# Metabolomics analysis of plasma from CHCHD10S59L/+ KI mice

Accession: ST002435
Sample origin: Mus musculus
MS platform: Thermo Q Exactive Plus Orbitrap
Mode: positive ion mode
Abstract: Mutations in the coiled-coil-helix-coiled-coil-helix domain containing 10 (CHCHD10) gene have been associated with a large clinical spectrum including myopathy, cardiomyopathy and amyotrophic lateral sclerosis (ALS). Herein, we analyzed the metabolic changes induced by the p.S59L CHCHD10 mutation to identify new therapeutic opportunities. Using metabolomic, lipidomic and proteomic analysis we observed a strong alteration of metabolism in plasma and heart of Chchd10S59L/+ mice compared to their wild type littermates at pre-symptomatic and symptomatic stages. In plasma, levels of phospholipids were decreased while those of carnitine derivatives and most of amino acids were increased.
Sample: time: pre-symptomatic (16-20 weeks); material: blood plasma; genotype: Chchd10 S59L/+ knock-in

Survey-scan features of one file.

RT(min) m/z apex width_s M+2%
14.97 235.056 3.7e5 3 -
14.97 88.040 7.0e5 2 -
14.99 61.041 5.2e5 3 -
14.99 88.040 6.5e5 2 -
15.00 292.967 3.4e5 7 -
15.00 350.157 6.5e5 6 -
15.01 83.061 1.1e6 7 -
15.02 74.061 7.0e5 7 -
15.02 88.040 7.0e5 2 -
15.05 288.156 4.9e5 5 -
15.05 412.138 6.9e5 4 -
15.06 293.230 3.5e5 8 -
15.06 100.076 5.1e5 155 -
15.07 191.139 2.6e6 11 -
15.07 102.055 1.6e6 3 -
15.07 88.040 6.7e5 2 -
15.07 60.045 5.7e5 10 -
15.07 276.193 3.6e5 5 -
15.08 260.173 5.7e5 5 -
15.08 70.066 4.0e5 4 -
15.09 88.076 1.3e6 7 -
15.09 112.979 9.3e5 1 -
15.10 61.041 5.9e5 5 -
15.11 226.084 2.0e6 6 -
15.11 430.185 3.7e5 5 -
15.12 144.066 1.3e6 12 -
15.12 88.040 6.3e5 3 -
15.12 61.041 5.4e5 1 -
15.13 254.078 5.0e5 4 -
15.13 292.966 3.7e5 7 -
15.14 83.061 1.4e6 12 -
15.14 112.979 1.1e6 4 -
15.14 88.040 6.4e5 2 -
15.15 60.045 5.4e5 2 -
15.15 61.041 4.9e5 1 -
15.17 88.040 7.5e5 6 -
15.17 126.990 4.0e5 9 -
15.17 293.234 3.4e5 2 -
15.17 184.170 1.1e6 5 -
15.20 112.979 1.1e6 3 -
